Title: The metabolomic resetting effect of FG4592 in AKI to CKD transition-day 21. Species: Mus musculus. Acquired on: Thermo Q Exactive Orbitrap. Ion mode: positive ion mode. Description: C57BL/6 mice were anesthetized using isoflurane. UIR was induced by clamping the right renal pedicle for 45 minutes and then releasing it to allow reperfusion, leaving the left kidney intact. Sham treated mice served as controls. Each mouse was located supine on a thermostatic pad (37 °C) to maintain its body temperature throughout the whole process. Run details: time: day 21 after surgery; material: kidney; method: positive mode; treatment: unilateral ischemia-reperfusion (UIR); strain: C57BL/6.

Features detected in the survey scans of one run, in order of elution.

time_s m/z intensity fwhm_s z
662 89.5 3.7e5 250 -
662 121.0 3.6e5 7 -
662 237.2 3.1e5 29 -
662 130.5 2.3e5 18 -
662 172.1 2.1e5 20 -
662 125.1 1.8e5 12 -
662 316.3 1.8e5 21 -
662 137.1 1.8e5 17 -
664 140.1 7.2e5 20 -
664 194.1 6.9e5 37 -
664 199.2 5.7e5 9 -
664 158.1 4.5e5 134 -
664 110.5 4.3e5 20 -
664 200.2 4.3e5 10 -
664 128.1 3.7e5 33 -
664 232.1 3.1e5 14 -
664 222.1 2.6e5 9 -
664 185.1 2.3e5 45 -
664 117.1 2.1e5 55 -
664 122.1 1.8e5 26 -
664 204.1 1.7e5 146 -
665 335.2 6.9e5 6 -
665 317.2 4.0e5 6 -
665 524.4 1.6e5 6 -
666 112.0 9.7e5 9 -
666 212.1 2.9e5 8 -
668 101.1 7.7e5 11 -
668 160.1 5.1e5 9 -
668 313.2 2.5e5 6 -
668 149.1 1.8e5 15 -
670 132.1 2.7e6 9 1
670 116.1 2.1e6 8 -
670 146.1 4.2e5 46 -
670 121.0 3.8e5 6 -
670 295.2 3.0e5 8 -
670 238.2 2.6e5 11 -
670 257.2 2.3e5 17 -
671 190.1 2.5e6 8 1
671 102.1 2.1e6 6 -
671 198.2 3.0e5 6 -
671 891.4 1.6e5 14 -
673 102.1 2.2e6 9 1
673 171.1 2.0e6 18 1
673 101.1 1.7e6 6 -
673 113.0 1.5e6 6 -
673 114.1 1.5e6 9 -
673 248.2 1.3e6 5 -
673 136.1 8.5e5 6 -
673 171.1 6.5e5 122 -
673 219.2 4.0e5 8 -
673 131.1 3.8e5 8 -
673 228.2 2.8e5 8 -
673 138.1 2.3e5 6 -
673 185.1 1.8e5 8 -
674 155.0 2.8e6 8 1
674 331.2 1.5e6 6 1
674 166.1 1.1e6 5 -
674 181.0 3.1e5 35 -
674 152.1 2.7e5 29 -
674 168.1 1.8e5 12 -
674 164.1 1.6e5 46 -
674 164.1 1.6e5 39 -
676 202.2 3.0e6 6 1
676 144.1 4.7e5 20 -
676 111.1 3.8e5 58 -
676 257.3 1.9e5 20 -
676 99.1 1.7e5 17 -
676 181.1 1.6e5 18 -
677 144.1 1.1e6 20 -
677 107.1 5.2e5 32 -
677 158.1 4.7e5 44 -
677 150.1 4.2e5 6 -
677 121.0 3.5e5 4 -
677 267.2 1.9e5 15 -
679 312.2 1.8e6 4 -
679 101.1 1.6e6 12 -
679 128.1 7.9e5 14 -
679 136.0 7.3e5 59 -
679 144.1 5.2e5 6 -
679 334.3 2.7e5 4 -
679 228.2 2.6e5 12 -
679 139.1 1.7e5 11 -
680 159.1 6.9e5 6 -
680 141.1 4.6e5 6 -
680 169.1 4.6e5 6 -
680 110.5 4.2e5 14 -
680 206.1 2.8e5 15 -
682 416.2 7.8e5 6 -
682 200.0 3.3e5 10 -
682 178.1 2.9e5 9 -
682 168.1 1.9e5 21 -
683 131.1 4.0e5 21 -
683 151.1 3.7e5 9 -
683 335.2 3.4e5 4 -
685 101.1 2.0e6 12 -
685 356.3 9.6e5 6 -
685 101.1 9.3e5 12 -
685 160.1 2.8e5 192 -
685 471.4 2.4e5 8 -
685 155.1 2.3e5 135 -
685 117.1 2.2e5 17 -
685 480.3 1.6e5 17 -
686 306.2 2.8e6 6 -
686 378.3 1.3e6 5 -
686 286.2 1.0e6 6 -
686 120.1 8.1e5 32 -
686 119.1 4.4e5 20 -
686 156.1 3.6e5 9 -
686 121.0 3.6e5 21 -
686 128.1 3.5e5 8 -
686 147.1 2.1e5 6 -
686 188.1 1.7e5 100 -
688 312.2 1.1e6 6 1
688 224.1 6.0e5 12 1
688 316.2 4.1e5 11 1
688 181.0 3.5e5 6 -
688 198.0 1.9e5 11 -
688 99.1 1.8e5 23 -
688 182.1 1.6e5 26 -
689 171.1 1.9e6 24 -
689 155.1 9.1e5 6 -
689 353.2 3.5e5 14 1
689 110.5 3.1e5 11 -
689 393.2 2.9e5 17 -
689 129.1 2.9e5 15 -
689 137.1 2.0e5 21 -
691 132.1 2.8e6 18 -
691 116.1 2.2e6 24 -
691 123.1 1.0e6 14 -
691 136.1 8.3e5 11 -
691 199.2 4.9e5 41 -
691 141.1 4.5e5 11 -
691 158.1 4.0e5 43 -
691 841.0 1.8e5 11 -
692 171.1 1.9e6 6 -
692 114.1 5.3e5 15 -
692 466.2 2.4e5 6 -
694 219.2 1.4e6 8 -
694 111.1 3.6e5 17 -
694 100.1 2.6e5 65 -
694 304.3 2.6e5 6 -
696 114.1 1.5e6 11 -
696 301.1 7.2e5 67 -
696 140.1 6.9e5 11 -
696 194.1 6.2e5 24 -
696 181.0 4.7e5 8 -
696 141.1 4.1e5 8 -
696 222.1 1.6e5 32 -
697 128.1 8.0e5 24 -
697 224.1 5.4e5 9 -
697 782.6 3.0e5 21 -
697 152.1 2.4e5 15 -
697 112.1 2.1e5 94 -
697 183.1 2.0e5 67 -
699 274.2 3.4e5 9 -
700 114.1 5.5e5 35 -
700 156.1 4.5e5 14 -
700 286.2 4.2e5 5 -
700 132.1 3.5e5 8 -
700 119.1 3.2e5 23 -
702 171.1 2.0e6 9 -
702 144.1 1.0e6 7 1
702 136.1 9.7e5 20 -
702 130.1 6.1e5 9 1
702 199.2 5.0e5 34 -
702 107.1 4.9e5 7 -
702 158.1 4.6e5 23 1
702 227.2 4.2e5 6 -
702 297.3 3.1e5 15 -
702 100.1 2.8e5 7 -
702 237.2 2.6e5 9 -
702 228.2 2.5e5 14 -
702 168.1 2.0e5 27 -
703 144.1 2.4e6 6 1
703 140.1 9.3e5 39 1
703 180.2 7.4e5 4 -
703 382.2 6.9e5 6 -
703 324.1 5.0e5 6 -
703 282.2 2.6e5 7 -
703 209.2 2.1e5 18 -
703 130.2 2.1e5 9 -
703 208.2 1.8e5 9 -
705 194.1 5.8e5 32 -
705 129.1 3.0e5 26 -
705 137.1 2.0e5 12 -
706 171.1 2.1e6 6 -
706 132.1 3.9e5 7 -
706 111.1 3.6e5 30 -
706 198.0 3.4e5 9 -
706 337.1 3.1e5 7 -
706 187.1 3.0e5 11 -
706 140.1 2.4e5 41 -
707 137.0 2.3e6 41 -
707 101.1 1.0e6 15 -
707 120.1 8.6e5 21 -
707 141.1 5.0e5 14 -
707 110.5 3.7e5 9 -
707 185.1 2.3e5 12 -
707 783.6 2.2e5 15 -
707 226.1 1.8e5 7 -
